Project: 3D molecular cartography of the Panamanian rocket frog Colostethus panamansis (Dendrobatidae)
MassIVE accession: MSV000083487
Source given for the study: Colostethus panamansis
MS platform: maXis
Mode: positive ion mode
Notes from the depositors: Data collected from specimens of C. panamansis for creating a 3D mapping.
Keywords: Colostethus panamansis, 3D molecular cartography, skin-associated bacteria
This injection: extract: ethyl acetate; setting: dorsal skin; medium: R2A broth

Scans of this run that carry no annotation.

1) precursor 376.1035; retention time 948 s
95.059 -> I=0.08,
109.040 -> I=0.08,
115.083 -> I=0.08,
120.085 -> I=0.10,
154.077 -> I=0.07,
161.104 -> I=0.07,
163.079 -> I=0.07,
164.093 -> I=1.00,
165.087 -> I=0.11,
186.136 -> I=0.08,
206.102 -> I=0.07,
223.087 -> I=0.09,
234.987 -> I=0.10,
236.116 -> I=0.07,
253.038 -> I=0.09,
276.175 -> I=0.09,
288.131 -> I=0.09,
300.856 -> I=0.08,
309.835 -> I=0.08,
314.952 -> I=0.08,
315.113 -> I=0.08,
345.119 -> I=0.08

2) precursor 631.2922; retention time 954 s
112.051 -> I=1.00,
152.063 -> I=0.10,
157.060 -> I=0.15,
180.068 -> I=0.12,
213.016 -> I=0.15,
253.090 -> I=0.10,
254.091 -> I=0.11,
266.153 -> I=0.12,
284.140 -> I=0.09,
384.157 -> I=0.13,
397.254 -> I=0.12,
401.144 -> I=0.10,
407.957 -> I=0.09,
409.212 -> I=0.12,
417.785 -> I=0.12,
449.794 -> I=0.10,
521.250 -> I=0.11,
526.211 -> I=0.11,
538.002 -> I=0.11,
545.825 -> I=0.10,
563.305 -> I=0.11,
565.004 -> I=0.10

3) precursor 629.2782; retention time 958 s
112.050 -> I=1.00,
113.057 -> I=0.09,
136.081 -> I=0.13,
217.113 -> I=0.10,
249.131 -> I=0.10,
254.087 -> I=0.10,
256.079 -> I=0.10,
306.057 -> I=0.10,
307.039 -> I=0.12,
345.156 -> I=0.09,
405.130 -> I=0.10,
416.980 -> I=0.11,
455.214 -> I=0.11,
487.775 -> I=0.11,
509.433 -> I=0.10,
539.059 -> I=0.09,
561.573 -> I=0.12,
566.294 -> I=0.13,
567.129 -> I=0.10,
573.270 -> I=0.18,
589.598 -> I=0.12,
620.278 -> I=0.13

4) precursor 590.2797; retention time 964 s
98.101 -> I=0.12,
126.057 -> I=0.08,
138.052 -> I=0.11,
150.077 -> I=1.00,
186.080 -> I=0.08,
284.182 -> I=0.08,
324.156 -> I=0.08,
464.733 -> I=0.08,
468.406 -> I=0.09,
480.039 -> I=0.11,
481.905 -> I=0.08,
496.900 -> I=0.09,
498.726 -> I=0.12,
512.431 -> I=0.08,
526.729 -> I=0.11,
540.221 -> I=0.11,
548.268 -> I=0.09,
561.741 -> I=0.10,
570.074 -> I=0.09,
570.851 -> I=0.10,
585.169 -> I=0.08,
588.132 -> I=0.10

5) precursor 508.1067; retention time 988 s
123.046 -> I=0.09,
130.039 -> I=0.07,
136.063 -> I=0.15,
152.057 -> I=0.29,
178.073 -> I=0.07,
181.096 -> I=0.06,
189.100 -> I=0.07,
192.047 -> I=0.09,
194.138 -> I=0.06,
211.062 -> I=0.08,
218.066 -> I=0.12,
236.037 -> I=0.07,
253.141 -> I=0.08,
291.037 -> I=0.08,
296.099 -> I=1.00,
297.113 -> I=0.10,
314.123 -> I=0.06,
321.974 -> I=0.06,
325.118 -> I=0.06,
378.197 -> I=0.07,
386.045 -> I=0.08,
479.216 -> I=0.06

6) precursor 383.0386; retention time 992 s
120.968 -> I=0.08,
135.029 -> I=0.09,
136.027 -> I=0.06,
136.931 -> I=0.13,
142.047 -> I=0.05,
152.056 -> I=1.00,
154.097 -> I=0.06,
174.041 -> I=0.34,
178.071 -> I=0.16,
230.077 -> I=0.08,
234.999 -> I=0.21,
248.036 -> I=0.08,
248.094 -> I=0.06,
254.086 -> I=0.07,
287.949 -> I=0.06,
287.986 -> I=0.22,
291.125 -> I=0.05,
305.115 -> I=0.06,
305.993 -> I=0.37,
324.004 -> I=0.12,
337.101 -> I=0.07,
339.850 -> I=0.06

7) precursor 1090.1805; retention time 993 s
152.056 -> I=0.36,
153.054 -> I=0.04,
364.066 -> I=1.00,
365.067 -> I=0.12,
386.048 -> I=0.04,
427.259 -> I=0.03,
515.209 -> I=0.04,
586.065 -> I=0.03,
669.047 -> I=0.03,
727.127 -> I=0.26,
728.132 -> I=0.07,
765.077 -> I=0.03,
767.086 -> I=0.03,
778.676 -> I=0.04,
778.991 -> I=0.04,
783.022 -> I=0.03,
829.515 -> I=0.04,
894.954 -> I=0.04,
1042.067 -> I=0.05

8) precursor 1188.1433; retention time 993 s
135.033 -> I=0.06,
152.054 -> I=0.47,
296.137 -> I=0.06,
364.066 -> I=1.00,
365.069 -> I=0.24,
367.073 -> I=0.05,
386.050 -> I=0.09,
478.550 -> I=0.07,
558.803 -> I=0.08,
727.126 -> I=0.74,
728.108 -> I=0.09,
728.140 -> I=0.12,
766.062 -> I=0.06,
796.014 -> I=0.06,
939.138 -> I=0.05,
993.049 -> I=0.05,
1030.914 -> I=0.06,
1041.465 -> I=0.05,
1062.423 -> I=0.07,
1081.477 -> I=0.06,
1091.186 -> I=0.06,
1134.483 -> I=0.05

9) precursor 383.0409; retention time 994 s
102.058 -> I=0.08,
112.051 -> I=0.06,
120.967 -> I=0.07,
134.040 -> I=0.06,
136.060 -> I=0.06,
152.056 -> I=1.00,
174.040 -> I=0.39,
190.064 -> I=0.06,
232.048 -> I=0.07,
234.994 -> I=0.13,
248.039 -> I=0.06,
269.968 -> I=0.07,
287.978 -> I=0.34,
305.992 -> I=0.31,
310.292 -> I=0.06,
321.971 -> I=0.06,
324.000 -> I=0.07,
338.040 -> I=0.07,
344.001 -> I=0.06,
348.006 -> I=0.06,
365.991 -> I=0.08,
380.813 -> I=0.06

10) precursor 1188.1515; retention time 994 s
152.056 -> I=0.16,
191.051 -> I=0.03,
253.042 -> I=0.04,
364.066 -> I=1.00,
365.065 -> I=0.14,
366.075 -> I=0.07,
386.035 -> I=0.04,
400.044 -> I=0.04,
614.120 -> I=0.04,
727.115 -> I=0.51,
728.105 -> I=0.11,
728.138 -> I=0.14,
729.128 -> I=0.06,
730.237 -> I=0.03,
765.081 -> I=0.04,
810.056 -> I=0.04,
885.287 -> I=0.03,
892.505 -> I=0.03,
903.153 -> I=0.03,
920.332 -> I=0.03,
1071.566 -> I=0.03,
1082.677 -> I=0.03

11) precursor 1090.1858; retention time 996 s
112.051 -> I=0.05,
136.063 -> I=0.03,
152.056 -> I=0.45,
204.077 -> I=0.03,
270.060 -> I=0.03,
364.063 -> I=1.00,
365.071 -> I=0.18,
386.061 -> I=0.06,
452.109 -> I=0.04,
484.925 -> I=0.03,
485.178 -> I=0.04,
491.168 -> I=0.03,
618.977 -> I=0.04,
631.085 -> I=0.06,
643.154 -> I=0.04,
685.135 -> I=0.04,
721.980 -> I=0.05,
727.121 -> I=0.41,
728.136 -> I=0.16,
729.040 -> I=0.04,
731.292 -> I=0.04,
787.053 -> I=0.04

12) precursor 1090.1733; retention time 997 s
145.049 -> I=0.04,
152.056 -> I=0.82,
178.120 -> I=0.04,
266.092 -> I=0.04,
306.075 -> I=0.04,
352.126 -> I=0.04,
364.064 -> I=1.00,
365.064 -> I=0.09,
366.071 -> I=0.04,
386.045 -> I=0.05,
442.024 -> I=0.04,
444.457 -> I=0.04,
537.023 -> I=0.04,
598.353 -> I=0.04,
727.118 -> I=0.21,
728.159 -> I=0.05,
755.180 -> I=0.04,
765.078 -> I=0.07,
771.076 -> I=0.04,
831.278 -> I=0.05,
842.983 -> I=0.05,
1085.646 -> I=0.04

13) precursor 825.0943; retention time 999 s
127.037 -> I=0.03,
138.054 -> I=0.04,
152.055 -> I=1.00,
174.040 -> I=0.04,
257.105 -> I=0.04,
259.125 -> I=0.06,
296.094 -> I=0.03,
364.064 -> I=0.75,
365.070 -> I=0.11,
375.134 -> I=0.04,
590.012 -> I=0.03,
591.221 -> I=0.04,
690.976 -> I=0.03,
727.133 -> I=0.14,
822.926 -> I=0.03

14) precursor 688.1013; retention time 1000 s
98.031 -> I=0.06,
112.080 -> I=0.06,
135.028 -> I=0.05,
136.071 -> I=0.05,
152.055 -> I=1.00,
153.058 -> I=0.15,
172.945 -> I=0.05,
201.131 -> I=0.05,
227.045 -> I=0.05,
262.044 -> I=0.06,
302.131 -> I=0.06,
307.033 -> I=0.04,
314.100 -> I=0.05,
364.060 -> I=0.15,
365.072 -> I=0.06,
386.039 -> I=0.06,
515.940 -> I=0.04,
537.224 -> I=0.08,
547.217 -> I=0.05,
550.733 -> I=0.04,
624.031 -> I=0.05,
666.197 -> I=0.05

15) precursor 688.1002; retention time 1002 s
112.048 -> I=0.04,
126.067 -> I=0.04,
135.023 -> I=0.03,
152.056 -> I=1.00,
153.060 -> I=0.12,
164.056 -> I=0.04,
173.095 -> I=0.06,
211.129 -> I=0.04,
217.007 -> I=0.03,
299.132 -> I=0.04,
312.162 -> I=0.03,
314.108 -> I=0.11,
348.068 -> I=0.04,
361.136 -> I=0.04,
364.068 -> I=0.21,
365.056 -> I=0.04,
507.957 -> I=0.03,
576.918 -> I=0.03,
616.544 -> I=0.08,
624.048 -> I=0.03,
650.031 -> I=0.03

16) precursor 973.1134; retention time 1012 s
97.030 -> I=0.31,
152.054 -> I=0.08,
174.040 -> I=0.05,
195.009 -> I=0.06,
204.094 -> I=0.04,
213.016 -> I=0.26,
227.066 -> I=0.05,
307.036 -> I=0.04,
325.043 -> I=1.00,
326.054 -> I=0.04,
337.097 -> I=0.06,
524.125 -> I=0.05,
571.246 -> I=0.04,
578.930 -> I=0.05,
589.958 -> I=0.05,
622.045 -> I=0.04,
622.870 -> I=0.04,
649.078 -> I=0.14,
751.222 -> I=0.04,
760.337 -> I=0.04,
864.226 -> I=0.05,
958.326 -> I=0.05

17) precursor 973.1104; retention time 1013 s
97.028 -> I=0.45,
97.052 -> I=0.06,
98.033 -> I=0.05,
174.041 -> I=0.05,
213.013 -> I=0.19,
227.070 -> I=0.05,
315.161 -> I=0.05,
325.045 -> I=1.00,
326.042 -> I=0.05,
327.045 -> I=0.11,
347.031 -> I=0.22,
349.037 -> I=0.04,
427.016 -> I=0.05,
504.905 -> I=0.04,
616.225 -> I=0.05,
649.082 -> I=0.10,
650.071 -> I=0.09,
650.154 -> I=0.05,
654.118 -> I=0.06,
687.022 -> I=0.05,
732.002 -> I=0.06,
787.157 -> I=0.04

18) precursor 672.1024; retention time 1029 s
97.035 -> I=0.07,
132.100 -> I=0.05,
139.063 -> I=0.04,
151.812 -> I=0.05,
152.057 -> I=1.00,
197.051 -> I=0.04,
233.974 -> I=0.04,
245.883 -> I=0.05,
282.999 -> I=0.04,
340.911 -> I=0.04,
347.025 -> I=0.64,
348.025 -> I=0.08,
348.068 -> I=0.17,
365.913 -> I=0.04,
465.991 -> I=0.04,
478.969 -> I=0.04,
511.044 -> I=0.05,
527.156 -> I=0.04,
576.020 -> I=0.04,
577.177 -> I=0.05,
577.998 -> I=0.04,
592.227 -> I=0.04

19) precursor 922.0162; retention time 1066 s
133.029 -> I=0.05,
189.033 -> I=0.05,
228.072 -> I=0.05,
493.769 -> I=0.05,
559.067 -> I=0.07,
801.106 -> I=0.09,
922.015 -> I=1.00

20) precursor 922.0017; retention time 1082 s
237.951 -> I=0.05,
248.024 -> I=0.05,
252.985 -> I=0.06,
381.836 -> I=0.05,
475.801 -> I=0.05,
484.249 -> I=0.05,
533.297 -> I=0.05,
595.719 -> I=0.05,
922.013 -> I=1.00

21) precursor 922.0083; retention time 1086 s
268.229 -> I=0.06,
341.949 -> I=0.08,
384.029 -> I=0.05,
466.977 -> I=0.05,
532.188 -> I=0.06,
555.662 -> I=0.06,
556.792 -> I=0.08,
560.066 -> I=0.06,
574.971 -> I=0.05,
622.018 -> I=0.08,
649.146 -> I=0.06,
765.838 -> I=0.06,
791.906 -> I=0.06,
796.739 -> I=0.06,
922.005 -> I=1.00

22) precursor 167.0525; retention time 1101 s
98.096 -> I=0.18,
103.059 -> I=0.19,
105.988 -> I=0.30,
124.034 -> I=0.18,
124.086 -> I=0.34,
133.017 -> I=0.21,
140.993 -> I=0.16,
141.099 -> I=0.18,
148.037 -> I=0.16,
149.052 -> I=0.16,
151.020 -> I=1.00,
152.027 -> I=0.33,
153.109 -> I=0.16,
156.998 -> I=0.22,
167.053 -> I=0.70

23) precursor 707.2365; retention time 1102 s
136.069 -> I=0.14,
148.062 -> I=0.19,
152.054 -> I=0.18,
159.075 -> I=0.23,
199.072 -> I=0.23,
217.082 -> I=0.34,
241.086 -> I=0.21,
242.084 -> I=0.17,
245.074 -> I=0.52,
259.090 -> I=1.00,
260.098 -> I=0.14,
277.102 -> I=0.34,
374.119 -> I=0.38,
403.151 -> I=0.28,
431.141 -> I=0.53,
503.162 -> I=0.19,
521.177 -> I=0.21,
542.165 -> I=0.14,
560.184 -> I=0.15,
592.215 -> I=0.14,
622.045 -> I=0.13,
707.241 -> I=0.52

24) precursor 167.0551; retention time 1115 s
103.053 -> I=0.25,
120.080 -> I=0.55,
133.011 -> I=0.98,
139.119 -> I=0.29,
148.041 -> I=0.27,
149.045 -> I=0.31,
151.026 -> I=1.00,
157.996 -> I=0.28

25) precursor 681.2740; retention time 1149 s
111.082 -> I=0.03,
124.126 -> I=0.03,
125.099 -> I=0.04,
173.082 -> I=0.04,
242.083 -> I=0.03,
260.063 -> I=0.03,
283.103 -> I=0.03,
348.115 -> I=0.03,
353.215 -> I=0.03,
357.021 -> I=0.03,
369.013 -> I=0.03,
468.113 -> I=0.03,
539.444 -> I=0.03,
551.329 -> I=0.03,
589.253 -> I=0.05,
591.283 -> I=0.13,
592.293 -> I=0.06,
622.023 -> I=0.06,
635.260 -> I=0.06,
636.282 -> I=0.03,
679.215 -> I=0.03,
681.272 -> I=1.00

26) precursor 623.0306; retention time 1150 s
287.949 -> I=0.05,
289.942 -> I=0.07,
290.925 -> I=0.05,
331.953 -> I=0.13,
333.947 -> I=0.05,
349.965 -> I=0.05,
351.960 -> I=0.10,
353.958 -> I=0.05,
373.966 -> I=0.05,
393.968 -> I=0.23,
395.963 -> I=0.05,
413.978 -> I=0.13,
415.973 -> I=0.13,
455.987 -> I=0.19,
457.981 -> I=0.05,
475.994 -> I=0.18,
477.987 -> I=0.36,
478.986 -> I=0.06,
540.006 -> I=0.90,
541.010 -> I=0.12,
558.016 -> I=0.30,
623.033 -> I=1.00

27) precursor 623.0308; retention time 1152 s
125.993 -> I=0.04,
269.937 -> I=0.05,
289.940 -> I=0.05,
290.925 -> I=0.04,
291.937 -> I=0.05,
331.955 -> I=0.13,
333.950 -> I=0.05,
351.959 -> I=0.11,
352.949 -> I=0.04,
353.954 -> I=0.05,
373.968 -> I=0.06,
393.971 -> I=0.20,
413.978 -> I=0.15,
415.973 -> I=0.15,
455.987 -> I=0.20,
457.984 -> I=0.05,
475.993 -> I=0.21,
477.989 -> I=0.37,
540.007 -> I=0.91,
541.008 -> I=0.11,
558.017 -> I=0.34,
623.031 -> I=1.00

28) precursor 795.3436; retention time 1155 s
100.087 -> I=0.03,
131.040 -> I=0.04,
158.905 -> I=0.04,
211.088 -> I=0.03,
251.131 -> I=0.03,
287.154 -> I=0.05,
293.213 -> I=0.04,
307.195 -> I=0.03,
309.134 -> I=0.03,
360.022 -> I=0.04,
384.053 -> I=0.03,
392.969 -> I=0.04,
433.229 -> I=0.04,
441.304 -> I=0.04,
463.359 -> I=0.04,
467.194 -> I=0.03,
484.176 -> I=0.04,
705.363 -> I=0.03,
706.362 -> I=0.04,
749.356 -> I=0.05,
751.343 -> I=0.03,
795.340 -> I=1.00

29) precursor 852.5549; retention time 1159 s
114.041 -> I=0.04,
119.119 -> I=0.04,
146.111 -> I=0.05,
147.117 -> I=0.04,
164.003 -> I=0.06,
188.089 -> I=0.13,
220.031 -> I=0.11,
237.231 -> I=0.07,
250.047 -> I=0.06,
304.079 -> I=0.07,
355.073 -> I=0.05,
467.178 -> I=0.05,
504.250 -> I=0.05,
532.301 -> I=0.07,
549.484 -> I=1.00,
549.561 -> I=0.05,
550.491 -> I=0.49,
551.507 -> I=0.18,
552.499 -> I=0.06,
768.508 -> I=0.07,
770.518 -> I=0.08,
852.561 -> I=0.06

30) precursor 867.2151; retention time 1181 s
103.073 -> I=0.15,
103.121 -> I=0.05,
138.033 -> I=0.05,
147.101 -> I=0.07,
175.134 -> I=0.05,
220.037 -> I=0.05,
224.095 -> I=0.06,
287.969 -> I=0.05,
402.170 -> I=0.05,
548.166 -> I=0.05,
554.003 -> I=1.00,
555.010 -> I=0.11,
556.004 -> I=0.05,
563.501 -> I=0.35,
564.514 -> I=0.16,
565.505 -> I=0.05,
568.510 -> I=0.06,
714.830 -> I=0.05,
850.205 -> I=0.07,
852.063 -> I=0.05,
865.649 -> I=0.05,
867.218 -> I=0.26
